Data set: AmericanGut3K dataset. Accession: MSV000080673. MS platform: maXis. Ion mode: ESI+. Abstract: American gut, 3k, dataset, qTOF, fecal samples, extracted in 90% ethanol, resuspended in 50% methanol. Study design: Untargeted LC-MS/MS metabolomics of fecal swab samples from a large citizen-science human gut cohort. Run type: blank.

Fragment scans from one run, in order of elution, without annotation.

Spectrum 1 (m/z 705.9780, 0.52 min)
310.997 <7.3>; 325.948 <6.7>; 383.864 <7.0>; 455.978 <11.0>; 577.956 <7.0>; 582.020 <8.1>; 583.015 <10.1>; 602.033 <12.4>; 644.010 <100.0>; 644.999 <21.4>;
659.045 <7.6>; 680.688 <7.6>; 688.777 <7.3>; 705.979 <50.3>

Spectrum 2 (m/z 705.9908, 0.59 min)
190.049 <6.5>; 230.913 <6.5>; 314.389 <8.2>; 475.982 <6.1>; 518.033 <6.5>; 548.000 <5.6>; 582.016 <9.1>; 597.484 <5.8>; 601.464 <11.9>; 602.027 <20.1>;
603.019 <7.9>; 623.038 <7.2>; 644.010 <100.0>; 645.068 <6.8>

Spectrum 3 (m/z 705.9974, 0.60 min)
84.083 <7.2>; 207.959 <3.8>; 309.943 <4.7>; 444.264 <3.2>; 575.917 <3.5>; 582.009 <6.5>; 602.012 <4.2>; 617.978 <3.8>; 622.023 <3.7>; 635.504 <4.9>;
644.009 <100.0>; 645.022 <12.5>; 685.966 <4.2>; 705.988 <32.1>

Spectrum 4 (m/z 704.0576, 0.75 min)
84.080 <3.9>; 87.091 <3.9>; 119.084 <3.9>; 313.882 <5.5>; 382.014 <6.2>; 538.046 <5.9>; 569.587 <3.8>; 582.016 <7.5>; 602.031 <14.0>; 637.973 <5.2>;
644.015 <100.0>; 645.015 <10.4>; 645.992 <4.1>; 648.334 <3.9>

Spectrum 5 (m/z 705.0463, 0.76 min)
88.054 <5.1>; 161.001 <5.5>; 226.940 <5.1>; 271.938 <6.5>; 286.072 <4.5>; 346.234 <5.3>; 519.998 <5.3>; 534.858 <6.7>; 534.999 <4.7>; 582.031 <5.1>;
602.021 <21.5>; 644.013 <100.0>; 645.030 <7.3>; 659.988 <4.9>

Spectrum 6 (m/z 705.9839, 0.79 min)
214.263 <6.3>; 369.156 <6.5>; 537.999 <7.0>; 602.027 <18.2>; 602.081 <5.8>; 621.128 <6.1>; 622.018 <6.1>; 643.088 <6.1>; 644.008 <100.0>; 645.024 <17.3>;
647.204 <6.3>; 658.002 <11.7>; 686.018 <9.3>; 705.984 <36.9>

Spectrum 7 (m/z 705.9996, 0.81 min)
228.980 <8.6>; 287.950 <12.2>; 310.886 <7.5>; 569.966 <6.9>; 601.999 <6.9>; 602.033 <11.3>; 622.023 <6.9>; 641.013 <10.5>; 644.013 <100.0>; 644.129 <8.0>;
644.253 <10.8>; 645.017 <22.9>; 686.376 <6.9>; 695.143 <10.8>

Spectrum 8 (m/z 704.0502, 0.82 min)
125.029 <7.7>; 245.929 <9.0>; 352.936 <7.7>; 357.285 <10.3>; 396.963 <8.7>; 436.089 <9.0>; 601.995 <18.0>; 602.027 <27.7>; 642.634 <8.0>; 644.005 <100.0>;
645.017 <41.3>; 646.028 <12.0>; 647.014 <8.0>; 686.968 <8.0>

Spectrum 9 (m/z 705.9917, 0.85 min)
84.082 <4.5>; 179.958 <5.2>; 193.084 <4.5>; 322.218 <5.2>; 331.894 <4.7>; 357.973 <4.7>; 513.913 <5.6>; 518.001 <7.1>; 622.030 <5.2>; 644.009 <100.0>;
645.010 <25.2>; 661.409 <6.2>; 685.975 <14.8>; 705.982 <49.7>

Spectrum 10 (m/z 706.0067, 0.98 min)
88.109 <3.9>; 204.980 <4.6>; 316.925 <4.3>; 320.907 <3.9>; 393.977 <7.3>; 446.781 <6.2>; 508.982 <6.4>; 517.999 <5.2>; 535.945 <3.5>; 560.894 <6.2>;
561.999 <4.1>; 611.989 <3.9>; 644.008 <100.0>; 645.025 <16.8>

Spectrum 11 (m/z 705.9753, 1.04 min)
84.083 <5.7>; 248.971 <5.2>; 403.906 <5.7>; 422.845 <4.7>; 494.812 <5.7>; 575.728 <7.1>; 602.024 <7.8>; 625.310 <4.9>; 643.781 <5.2>; 643.934 <5.7>;
644.014 <100.0>; 645.026 <8.1>; 685.955 <6.6>; 705.971 <19.9>

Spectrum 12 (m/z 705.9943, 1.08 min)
124.051 <5.8>; 331.956 <3.9>; 370.819 <4.0>; 443.890 <4.4>; 536.932 <3.9>; 540.959 <5.3>; 602.026 <5.6>; 603.029 <5.3>; 604.753 <6.8>; 604.806 <5.6>;
644.007 <100.0>; 645.016 <26.7>; 685.971 <7.0>; 703.982 <6.3>

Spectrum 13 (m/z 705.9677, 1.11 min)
84.082 <6.0>; 182.972 <6.0>; 185.896 <5.8>; 229.920 <6.6>; 272.941 <7.0>; 468.808 <6.8>; 520.010 <5.8>; 534.847 <5.6>; 582.015 <12.6>; 602.025 <21.8>;
639.121 <7.0>; 644.012 <100.0>; 645.051 <7.2>; 705.977 <25.0>

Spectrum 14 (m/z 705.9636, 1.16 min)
165.799 <8.0>; 227.970 <6.0>; 287.947 <7.2>; 462.826 <7.7>; 539.996 <13.3>; 575.971 <6.0>; 577.809 <12.0>; 602.024 <17.8>; 630.725 <7.7>; 643.898 <7.0>;
643.944 <8.9>; 644.010 <100.0>; 644.100 <8.0>; 645.014 <28.0>

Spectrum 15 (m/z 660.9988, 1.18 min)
212.912 <59.5>; 291.896 <51.3>; 323.004 <100.0>; 327.808 <83.7>; 329.870 <48.6>; 378.904 <70.2>; 527.764 <43.2>; 543.028 <56.7>; 565.493 <62.1>; 608.063 <51.3>;
618.882 <70.2>; 629.644 <72.9>; 641.777 <62.1>

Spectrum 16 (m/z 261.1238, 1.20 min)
101.057 <62.5>; 117.002 <100.0>; 162.967 <50.0>; 184.788 <82.5>

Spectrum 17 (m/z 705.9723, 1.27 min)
232.884 <4.1>; 308.022 <4.9>; 341.221 <4.6>; 520.000 <4.5>; 538.016 <4.6>; 602.021 <9.5>; 622.034 <7.9>; 638.653 <4.5>; 644.013 <100.0>; 645.013 <15.5>;
646.008 <4.6>; 678.636 <4.6>; 703.853 <4.4>; 705.976 <43.3>

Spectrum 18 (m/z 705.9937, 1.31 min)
84.913 <3.8>; 140.066 <5.2>; 351.793 <5.8>; 498.010 <3.5>; 533.162 <4.9>; 543.012 <4.0>; 582.002 <8.0>; 594.736 <5.4>; 602.024 <10.5>; 622.025 <6.3>;
644.010 <100.0>; 645.003 <4.3>; 645.073 <4.0>; 646.006 <5.2>

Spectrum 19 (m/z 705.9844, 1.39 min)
165.942 <5.0>; 254.923 <6.7>; 293.079 <6.0>; 334.873 <4.6>; 499.404 <5.3>; 508.714 <4.8>; 602.019 <14.6>; 603.024 <10.0>; 618.994 <5.8>; 622.041 <7.2>;
644.008 <100.0>; 645.005 <9.4>; 646.007 <6.9>; 705.979 <19.6>

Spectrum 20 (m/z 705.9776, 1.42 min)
84.912 <6.9>; 278.944 <6.4>; 331.946 <14.9>; 360.258 <5.4>; 393.979 <5.4>; 583.032 <9.4>; 597.660 <5.9>; 602.018 <15.3>; 617.739 <6.4>; 644.008 <100.0>;
645.011 <15.1>; 685.809 <6.9>; 685.996 <6.9>; 705.974 <31.2>

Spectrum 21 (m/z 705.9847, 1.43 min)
89.070 <6.9>; 309.952 <5.8>; 333.952 <6.2>; 508.306 <6.2>; 518.016 <9.1>; 540.002 <8.9>; 581.844 <6.0>; 582.008 <9.4>; 583.033 <7.1>; 593.961 <6.4>;
602.020 <11.0>; 644.011 <100.0>; 645.024 <20.2>; 705.979 <48.0>

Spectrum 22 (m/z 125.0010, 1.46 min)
84.960 <100.0>; 102.969 <6.2>; 108.080 <5.5>; 113.036 <10.0>; 116.964 <10.0>; 120.982 <8.0>

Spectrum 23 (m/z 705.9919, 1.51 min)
85.087 <10.4>; 309.955 <8.5>; 331.950 <11.7>; 455.984 <11.4>; 477.994 <15.1>; 511.936 <8.8>; 602.019 <30.9>; 622.021 <9.5>; 643.920 <10.1>; 644.015 <100.0>;
645.018 <30.3>; 684.670 <8.8>; 685.983 <11.0>; 705.983 <64.4>

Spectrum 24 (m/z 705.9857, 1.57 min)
355.938 <4.2>; 470.847 <4.2>; 540.667 <3.7>; 540.998 <3.9>; 562.012 <4.2>; 582.006 <8.1>; 582.041 <7.6>; 602.021 <22.0>; 644.010 <100.0>; 645.013 <23.2>;
646.003 <4.1>; 685.834 <4.6>; 686.004 <4.1>; 705.989 <19.8>

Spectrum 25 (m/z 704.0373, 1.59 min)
84.959 <5.0>; 188.979 <4.8>; 404.789 <5.5>; 476.989 <4.2>; 537.702 <6.4>; 538.036 <5.9>; 543.015 <6.1>; 579.947 <8.3>; 602.026 <18.6>; 603.042 <7.2>;
619.859 <5.7>; 644.013 <100.0>; 645.025 <9.4>; 685.977 <6.6>

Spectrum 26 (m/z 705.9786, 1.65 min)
241.994 <5.2>; 372.895 <4.9>; 388.918 <5.4>; 396.911 <6.1>; 518.010 <9.1>; 538.005 <14.1>; 574.751 <5.4>; 602.016 <4.9>; 603.023 <13.4>; 629.883 <4.7>;
644.012 <100.0>; 645.016 <17.3>; 685.959 <11.2>; 705.986 <23.4>

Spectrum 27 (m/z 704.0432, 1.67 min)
83.059 <5.5>; 84.911 <8.2>; 84.958 <6.4>; 328.997 <7.5>; 518.007 <10.0>; 520.878 <5.5>; 531.125 <6.1>; 582.022 <6.4>; 602.019 <18.4>; 620.903 <5.2>;
643.849 <4.5>; 644.006 <100.0>; 645.009 <16.4>; 646.011 <6.4>

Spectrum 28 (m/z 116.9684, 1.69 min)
91.037 <52.5>; 106.462 <87.5>; 116.968 <100.0>

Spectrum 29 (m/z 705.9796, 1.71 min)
84.081 <6.7>; 149.948 <5.2>; 211.984 <4.8>; 284.958 <4.8>; 311.954 <6.3>; 380.774 <5.2>; 411.919 <4.8>; 457.682 <4.8>; 582.016 <8.7>; 602.042 <13.9>;
603.042 <7.6>; 643.893 <5.9>; 644.009 <100.0>; 645.010 <21.5>

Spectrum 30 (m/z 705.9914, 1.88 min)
393.987 <7.0>; 455.981 <7.2>; 535.969 <5.5>; 548.352 <7.2>; 568.696 <5.3>; 602.018 <7.6>; 602.060 <5.1>; 644.014 <100.0>; 645.008 <12.5>; 645.284 <8.4>;
685.923 <6.7>; 685.963 <5.3>; 686.124 <6.5>; 705.983 <40.1>

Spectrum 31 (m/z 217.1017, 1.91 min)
135.907 <6.2>; 144.002 <10.4>; 188.023 <6.5>; 191.980 <5.5>; 194.942 <8.8>; 217.104 <100.0>

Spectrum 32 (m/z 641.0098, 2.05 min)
265.941 <24.6>; 287.743 <19.4>; 288.854 <26.9>; 363.845 <29.1>; 373.969 <25.4>; 412.968 <28.4>; 471.210 <19.4>; 479.816 <26.1>; 533.013 <20.2>; 537.764 <21.6>;
554.078 <23.9>; 602.017 <35.8>; 617.758 <23.9>; 641.005 <100.0>

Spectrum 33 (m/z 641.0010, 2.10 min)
172.988 <13.9>; 247.929 <17.5>; 256.947 <14.6>; 355.796 <13.1>; 371.963 <19.7>; 382.229 <19.7>; 461.420 <21.9>; 478.011 <19.0>; 515.172 <14.6>; 582.004 <15.3>;
602.015 <36.5>; 624.613 <18.2>; 637.958 <13.9>; 641.007 <100.0>

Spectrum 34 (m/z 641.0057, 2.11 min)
184.968 <57.8>; 289.998 <77.8>; 301.835 <48.9>; 364.821 <46.7>; 412.956 <44.4>; 413.160 <48.9>; 440.309 <51.1>; 455.974 <71.1>; 502.531 <80.0>; 508.978 <82.2>;
517.998 <64.5>; 523.382 <77.8>; 637.241 <53.3>; 641.010 <100.0>

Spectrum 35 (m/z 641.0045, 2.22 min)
83.020 <30.5>; 174.110 <24.8>; 386.871 <19.0>; 453.983 <20.9>; 483.819 <20.9>; 541.921 <28.6>; 577.832 <20.0>; 580.975 <24.8>; 590.714 <21.9>; 602.011 <45.7>;
610.750 <28.6>; 612.592 <20.9>; 632.512 <31.4>; 641.003 <100.0>

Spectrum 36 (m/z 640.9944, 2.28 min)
234.874 <56.4>; 314.970 <69.3>; 371.887 <61.5>; 427.757 <82.1>; 454.121 <76.9>; 455.929 <69.3>; 503.080 <59.0>; 516.826 <59.0>; 562.363 <66.7>; 562.955 <82.1>;
583.017 <61.5>; 602.029 <100.0>; 622.037 <76.9>; 638.842 <82.1>

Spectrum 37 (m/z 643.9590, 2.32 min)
190.984 <59.7>; 232.975 <30.6>; 254.942 <43.1>; 337.873 <38.9>; 355.921 <37.5>; 559.421 <38.9>; 559.743 <33.3>; 561.108 <30.6>; 565.717 <33.3>; 567.090 <30.6>;
572.977 <37.5>; 602.005 <37.5>; 603.016 <45.8>; 641.009 <100.0>

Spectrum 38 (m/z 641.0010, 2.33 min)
132.986 <18.7>; 167.952 <19.3>; 242.939 <17.3>; 349.152 <14.0>; 353.995 <22.7>; 416.759 <14.0>; 423.784 <16.0>; 446.857 <16.7>; 548.295 <16.0>; 558.997 <17.3>;
567.985 <16.0>; 587.494 <30.0>; 603.045 <14.7>; 641.005 <100.0>

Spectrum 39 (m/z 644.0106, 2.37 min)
172.961 <4.9>; 333.013 <4.7>; 357.186 <3.6>; 394.768 <3.7>; 473.771 <4.4>; 479.758 <3.7>; 486.800 <3.4>; 602.022 <10.7>; 628.456 <3.6>; 638.010 <6.4>;
641.011 <10.7>; 641.499 <6.3>; 642.412 <3.7>; 644.013 <100.0>

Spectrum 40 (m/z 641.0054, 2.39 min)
115.036 <29.2>; 211.000 <30.5>; 243.939 <40.3>; 268.833 <40.3>; 318.891 <33.3>; 358.884 <38.9>; 448.892 <29.2>; 494.280 <45.8>; 517.265 <48.6>; 519.006 <29.2>;
581.093 <30.5>; 593.175 <30.5>; 602.020 <100.0>; 622.043 <47.2>

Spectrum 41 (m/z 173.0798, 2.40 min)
85.063 <6.6>; 99.037 <9.6>; 126.975 <9.6>; 130.060 <8.7>; 132.002 <7.2>; 136.931 <5.7>; 141.030 <8.4>; 143.994 <6.0>; 150.014 <10.4>; 151.021 <7.2>;
151.939 <5.7>; 167.035 <10.4>; 168.995 <10.4>; 173.080 <100.0>

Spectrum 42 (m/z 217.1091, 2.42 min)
101.068 <100.0>; 135.869 <57.5>; 185.112 <85.0>; 185.940 <65.0>; 193.066 <67.5>; 195.018 <62.5>; 203.880 <60.0>

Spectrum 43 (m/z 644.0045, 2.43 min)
220.917 <3.3>; 352.348 <4.8>; 383.889 <3.8>; 440.507 <6.1>; 449.821 <3.8>; 456.884 <4.3>; 456.991 <5.2>; 468.318 <4.6>; 514.143 <4.2>; 539.023 <3.5>;
603.026 <4.6>; 640.998 <13.9>; 641.503 <6.1>; 644.009 <100.0>

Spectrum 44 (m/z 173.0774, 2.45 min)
99.018 <6.8>; 102.971 <6.3>; 120.081 <5.3>; 132.002 <13.1>; 143.976 <6.6>; 149.062 <4.9>; 149.940 <10.9>; 150.017 <11.4>; 151.040 <7.8>; 153.965 <9.5>;
155.962 <5.8>; 161.034 <6.6>; 171.100 <5.6>; 173.079 <100.0>

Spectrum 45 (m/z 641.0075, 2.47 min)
138.052 <20.3>; 216.970 <24.2>; 267.948 <32.8>; 269.936 <22.6>; 297.991 <21.9>; 314.659 <22.6>; 393.954 <21.1>; 450.928 <26.6>; 469.775 <21.9>; 488.517 <31.2>;
514.661 <21.1>; 521.737 <26.6>; 575.506 <23.4>; 602.021 <100.0>

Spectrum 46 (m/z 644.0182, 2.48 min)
175.145 <4.0>; 183.015 <3.7>; 284.900 <5.0>; 341.936 <4.6>; 350.939 <4.0>; 358.926 <3.6>; 392.986 <5.2>; 442.887 <3.6>; 491.941 <3.7>; 602.025 <8.2>;
641.011 <10.2>; 641.506 <7.0>; 641.721 <4.0>; 644.012 <100.0>

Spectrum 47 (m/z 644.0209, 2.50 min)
184.972 <13.3>; 256.978 <18.8>; 344.829 <13.3>; 372.861 <15.8>; 456.982 <12.7>; 512.894 <15.2>; 519.716 <13.3>; 535.799 <17.0>; 541.758 <16.4>; 581.980 <16.4>;
601.324 <13.3>; 622.033 <13.3>; 637.984 <19.4>; 641.010 <100.0>

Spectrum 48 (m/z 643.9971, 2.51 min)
258.880 <31.3>; 300.913 <32.8>; 316.941 <22.7>; 328.937 <28.9>; 356.877 <22.7>; 369.287 <32.0>; 375.959 <25.0>; 376.133 <23.4>; 430.020 <21.1>; 589.806 <21.9>;
599.625 <24.2>; 602.013 <43.0>; 602.982 <23.4>; 641.003 <100.0>

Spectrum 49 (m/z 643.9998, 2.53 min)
149.126 <29.3>; 250.986 <33.3>; 252.902 <34.3>; 373.301 <24.2>; 405.976 <36.4>; 410.039 <28.3>; 435.989 <27.3>; 519.983 <32.3>; 562.658 <27.3>; 564.196 <26.3>;
571.536 <28.3>; 581.144 <26.3>; 602.014 <40.4>; 641.003 <100.0>

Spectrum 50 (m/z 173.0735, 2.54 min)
84.963 <6.4>; 112.958 <7.3>; 128.947 <5.8>; 130.965 <8.4>; 131.933 <6.1>; 132.004 <12.2>; 142.089 <9.6>; 149.938 <5.2>; 150.014 <20.6>; 167.947 <7.3>;
173.077 <100.0>

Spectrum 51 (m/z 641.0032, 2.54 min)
278.856 <29.4>; 305.070 <23.5>; 309.949 <29.4>; 355.440 <32.3>; 413.142 <27.4>; 478.056 <25.5>; 480.910 <26.5>; 498.805 <32.3>; 505.825 <24.5>; 521.421 <30.4>;
599.906 <26.5>; 601.994 <44.1>; 638.924 <25.5>; 640.999 <100.0>

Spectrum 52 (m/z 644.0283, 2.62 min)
178.908 <28.4>; 367.830 <29.4>; 426.810 <21.6>; 427.030 <21.6>; 521.387 <43.1>; 558.749 <27.4>; 562.007 <26.5>; 569.281 <24.5>; 591.517 <25.5>; 602.034 <40.2>;
641.013 <100.0>; 641.058 <37.2>; 641.153 <27.4>; 641.520 <23.5>

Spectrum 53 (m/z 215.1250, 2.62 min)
84.954 <12.1>; 85.102 <17.2>; 123.079 <13.8>; 125.056 <8.4>; 141.089 <8.4>; 149.943 <13.8>; 151.943 <6.7>; 179.075 <11.7>; 190.039 <8.0>; 199.073 <8.4>;
215.126 <100.0>

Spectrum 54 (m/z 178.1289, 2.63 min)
91.050 <56.9>; 96.938 <33.3>; 119.048 <100.0>; 136.086 <29.2>; 146.962 <34.7>; 155.968 <37.5>; 168.064 <47.2>

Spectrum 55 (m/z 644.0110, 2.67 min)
142.946 <5.2>; 254.931 <6.4>; 305.919 <4.4>; 329.973 <4.2>; 351.947 <5.1>; 455.970 <4.7>; 470.521 <5.2>; 551.013 <4.6>; 585.846 <4.7>; 602.026 <22.2>;
625.197 <4.2>; 637.975 <4.7>; 640.992 <8.1>; 644.013 <100.0>

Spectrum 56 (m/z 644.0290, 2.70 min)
203.114 <50.0>; 313.900 <68.8>; 329.951 <46.9>; 353.009 <48.4>; 394.016 <67.2>; 492.354 <64.1>; 521.094 <39.1>; 524.101 <62.5>; 577.239 <39.1>; 581.984 <39.1>;
583.017 <40.6>; 603.034 <57.8>; 640.999 <100.0>; 641.510 <43.8>

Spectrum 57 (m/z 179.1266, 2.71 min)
91.060 <33.6>; 119.049 <100.0>; 121.061 <23.6>; 132.003 <30.9>; 150.014 <18.2>; 179.127 <94.6>

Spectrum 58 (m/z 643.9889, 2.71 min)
223.017 <34.7>; 229.986 <48.6>; 255.065 <34.7>; 282.906 <47.2>; 290.932 <34.7>; 316.366 <52.8>; 331.952 <40.3>; 340.206 <36.1>; 362.844 <38.9>; 458.123 <34.7>;
601.949 <45.8>; 602.021 <52.8>; 641.006 <100.0>; 641.529 <41.7>

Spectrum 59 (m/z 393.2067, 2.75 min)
150.067 <6.8>; 185.010 <6.4>; 220.126 <5.9>; 222.036 <6.8>; 240.987 <5.9>; 247.933 <11.0>; 259.998 <6.6>; 304.129 <7.1>; 311.912 <6.1>; 338.724 <9.8>;
360.010 <8.6>; 364.072 <6.4>; 373.114 <6.4>; 393.210 <100.0>

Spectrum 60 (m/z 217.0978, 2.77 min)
143.009 <31.4>; 147.028 <54.9>; 152.953 <33.3>; 194.940 <100.0>

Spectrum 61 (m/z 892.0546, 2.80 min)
156.010 <25.0>; 157.016 <4.6>; 271.031 <47.9>; 272.033 <3.5>; 273.029 <10.4>; 311.949 <4.3>; 477.992 <5.1>; 540.007 <7.4>; 558.018 <7.4>; 622.026 <100.0>;
622.929 <3.4>; 623.022 <15.8>; 623.146 <3.2>; 623.399 <3.1>

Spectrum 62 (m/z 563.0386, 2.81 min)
156.012 <3.4>; 271.030 <3.8>; 293.015 <100.0>; 294.015 <13.0>; 295.012 <10.4>; 311.024 <7.0>

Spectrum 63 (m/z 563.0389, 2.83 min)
156.010 <3.5>; 271.034 <7.0>; 293.014 <100.0>; 294.016 <13.9>; 295.009 <11.2>; 311.026 <4.4>

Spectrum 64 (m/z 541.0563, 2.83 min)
156.012 <44.6>; 157.012 <3.7>; 271.032 <100.0>; 272.036 <15.2>; 273.029 <10.6>

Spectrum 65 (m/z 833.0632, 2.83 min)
293.015 <100.0>; 294.015 <7.5>; 295.009 <8.6>; 311.021 <10.3>; 563.046 <17.7>; 564.044 <9.8>; 581.029 <3.0>

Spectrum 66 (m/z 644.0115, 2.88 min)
214.939 <5.6>; 288.922 <6.2>; 300.996 <6.9>; 318.017 <7.3>; 354.847 <6.7>; 399.434 <6.9>; 459.990 <10.6>; 483.318 <8.3>; 485.021 <6.2>; 485.095 <6.5>;
602.030 <15.4>; 638.985 <5.6>; 641.512 <9.6>; 644.016 <100.0>

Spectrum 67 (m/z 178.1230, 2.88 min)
91.054 <12.6>; 92.054 <8.3>; 119.051 <22.7>; 120.055 <7.8>; 132.008 <4.0>; 136.018 <7.6>; 138.098 <5.8>; 153.981 <6.3>; 158.959 <8.8>; 167.024 <6.3>;
178.124 <100.0>

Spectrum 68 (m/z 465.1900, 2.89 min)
149.009 <6.4>; 200.946 <5.0>; 216.084 <7.2>; 249.961 <7.5>; 254.919 <6.1>; 256.993 <9.2>; 279.025 <8.6>; 369.997 <5.6>; 407.189 <16.1>; 414.022 <7.2>;
427.303 <5.3>; 433.424 <8.1>; 454.034 <8.6>; 465.195 <100.0>

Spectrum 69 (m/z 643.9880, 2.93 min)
227.994 <26.0>; 241.985 <28.8>; 283.954 <28.8>; 402.119 <30.8>; 404.003 <29.8>; 448.846 <34.6>; 460.910 <27.9>; 516.897 <37.5>; 577.859 <23.1>; 602.022 <100.0>;
622.020 <31.7>; 623.042 <35.6>; 640.960 <25.0>; 640.999 <55.8>

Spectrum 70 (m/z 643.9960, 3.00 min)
243.936 <48.0>; 277.867 <54.0>; 308.875 <56.0>; 310.927 <50.0>; 331.138 <46.0>; 354.117 <72.0>; 542.002 <54.0>; 602.047 <64.0>; 613.012 <48.0>; 617.983 <68.0>;
634.002 <60.0>; 640.986 <100.0>; 641.505 <46.0>; 641.996 <48.0>

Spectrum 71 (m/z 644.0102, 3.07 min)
161.994 <5.4>; 247.933 <5.7>; 265.050 <6.1>; 353.011 <4.8>; 373.012 <5.7>; 436.987 <5.5>; 462.990 <5.0>; 582.038 <5.4>; 602.018 <7.9>; 603.043 <8.0>;
628.658 <5.2>; 633.826 <5.0>; 640.995 <17.1>; 644.014 <100.0>

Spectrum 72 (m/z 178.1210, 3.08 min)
95.018 <4.4>; 114.980 <5.9>; 119.050 <37.3>; 120.049 <3.5>; 134.060 <3.7>; 136.932 <12.9>; 149.011 <4.6>; 155.976 <11.8>; 167.051 <4.8>; 173.014 <5.7>;
178.123 <100.0>

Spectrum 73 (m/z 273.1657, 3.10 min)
111.080 <5.7>; 146.045 <8.0>; 164.971 <8.0>; 212.955 <7.1>; 220.903 <6.3>; 227.001 <6.3>; 227.037 <6.3>; 252.174 <11.4>; 273.169 <100.0>

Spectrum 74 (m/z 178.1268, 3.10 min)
88.079 <38.7>; 91.057 <100.0>; 102.949 <15.1>; 115.056 <26.9>; 119.048 <73.9>; 121.055 <19.3>; 129.071 <21.0>; 132.959 <24.4>; 135.033 <26.9>; 136.042 <23.5>;
140.952 <25.2>; 151.020 <25.2>; 158.964 <37.0>; 161.093 <25.2>

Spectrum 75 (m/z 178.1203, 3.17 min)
91.049 <8.2>; 119.050 <34.1>; 135.924 <7.0>; 136.077 <5.4>; 143.974 <7.0>; 150.012 <5.9>; 158.979 <6.5>; 168.980 <7.3>; 171.014 <7.9>; 178.122 <100.0>

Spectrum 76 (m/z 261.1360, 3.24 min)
95.015 <4.3>; 114.953 <11.1>; 136.931 <3.6>; 147.001 <5.3>; 167.074 <5.6>; 177.963 <4.9>; 177.981 <5.8>; 197.010 <10.0>; 204.054 <7.5>; 205.007 <7.7>;
221.954 <3.6>; 253.951 <5.3>; 261.132 <100.0>

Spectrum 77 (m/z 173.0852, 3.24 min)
88.022 <66.7>; 102.055 <30.0>; 129.072 <38.3>; 132.928 <45.0>; 136.932 <33.3>; 150.012 <100.0>; 163.038 <41.7>; 167.974 <41.7>

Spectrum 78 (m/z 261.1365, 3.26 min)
115.031 <71.9>; 121.065 <78.1>; 124.990 <100.0>; 147.115 <84.4>; 185.062 <59.4>; 187.054 <78.1>; 237.972 <68.7>; 238.920 <59.4>; 255.089 <50.0>

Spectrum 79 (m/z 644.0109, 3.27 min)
230.907 <7.7>; 265.039 <8.8>; 306.933 <7.4>; 390.346 <9.0>; 397.022 <7.2>; 456.801 <7.2>; 462.796 <12.2>; 493.945 <8.5>; 572.347 <7.4>; 602.021 <10.9>;
621.932 <10.6>; 640.984 <13.0>; 641.495 <8.5>; 644.013 <100.0>

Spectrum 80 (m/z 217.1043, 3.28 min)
97.064 <7.6>; 176.948 <3.8>; 177.098 <5.5>; 192.978 <4.0>; 193.005 <5.0>; 194.943 <7.6>; 205.024 <4.0>; 206.912 <5.5>; 212.971 <4.7>; 217.105 <100.0>

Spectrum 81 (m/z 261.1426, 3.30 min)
167.986 <48.8>; 175.029 <100.0>; 177.020 <53.6>; 217.122 <68.3>; 219.979 <63.4>; 223.955 <68.3>; 237.946 <65.8>; 238.883 <70.7>; 238.957 <97.5>; 240.001 <41.4>;
247.922 <53.6>

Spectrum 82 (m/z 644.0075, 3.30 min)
231.919 <6.8>; 273.004 <6.6>; 278.872 <7.8>; 380.022 <8.1>; 398.986 <6.1>; 417.955 <8.1>; 425.989 <5.9>; 481.554 <5.9>; 488.037 <7.6>; 576.969 <6.4>;
602.026 <17.4>; 603.020 <9.5>; 641.000 <16.1>; 644.010 <100.0>

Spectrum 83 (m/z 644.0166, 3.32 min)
283.273 <3.8>; 290.931 <3.1>; 336.920 <2.9>; 431.072 <2.9>; 455.988 <2.8>; 482.754 <3.1>; 535.463 <4.5>; 548.024 <4.8>; 552.530 <2.8>; 602.037 <5.4>;
639.994 <4.0>; 641.003 <19.7>; 641.493 <4.7>; 644.009 <100.0>

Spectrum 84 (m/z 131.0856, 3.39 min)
84.957 <4.3>; 86.052 <6.5>; 86.096 <22.5>; 88.015 <3.5>; 97.007 <5.7>; 99.000 <4.5>; 116.060 <14.3>; 117.021 <6.1>; 118.924 <6.5>; 120.023 <3.1>;
121.958 <5.3>; 122.021 <15.3>; 131.087 <100.0>

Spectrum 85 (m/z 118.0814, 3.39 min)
76.927 <100.0>; 98.019 <92.6>

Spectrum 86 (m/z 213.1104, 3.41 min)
84.957 <4.7>; 88.072 <8.5>; 109.107 <8.8>; 149.940 <14.7>; 170.974 <6.7>; 172.954 <5.7>; 181.067 <8.3>; 184.117 <7.2>; 195.132 <11.1>; 213.110 <100.0>

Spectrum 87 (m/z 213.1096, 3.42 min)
111.080 <3.8>; 124.081 <6.5>; 125.971 <10.6>; 137.962 <7.0>; 143.999 <4.3>; 149.941 <10.6>; 149.968 <5.3>; 154.114 <6.5>; 162.003 <4.8>; 201.933 <6.5>;
213.108 <100.0>

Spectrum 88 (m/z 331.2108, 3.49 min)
149.018 <5.4>; 153.003 <5.2>; 199.166 <7.1>; 227.199 <12.3>; 231.139 <5.2>; 282.333 <6.8>; 283.087 <6.6>; 287.054 <5.9>; 306.924 <6.6>; 307.037 <7.6>;
309.064 <8.0>; 314.089 <6.6>; 329.194 <14.6>; 331.211 <100.0>

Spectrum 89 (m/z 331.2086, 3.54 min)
98.977 <2.5>; 154.984 <2.8>; 157.018 <2.5>; 177.096 <3.1>; 202.047 <2.5>; 213.053 <4.2>; 230.978 <2.6>; 263.882 <3.7>; 264.029 <4.4>; 273.963 <3.1>;
304.158 <2.8>; 329.152 <3.0>; 329.192 <14.7>; 331.210 <100.0>

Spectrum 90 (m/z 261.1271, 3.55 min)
136.954 <6.5>; 141.077 <7.3>; 149.042 <7.0>; 173.029 <6.8>; 175.061 <9.3>; 176.970 <10.4>; 186.995 <6.2>; 188.995 <9.6>; 199.086 <9.3>; 201.111 <11.5>;
239.955 <9.3>; 242.975 <9.0>; 259.116 <7.9>; 261.129 <100.0>

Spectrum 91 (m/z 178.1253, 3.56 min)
79.944 <100.0>; 97.991 <62.5>; 99.002 <62.5>; 119.052 <89.6>; 131.079 <45.8>; 154.120 <41.7>; 159.078 <52.1>; 166.950 <56.3>
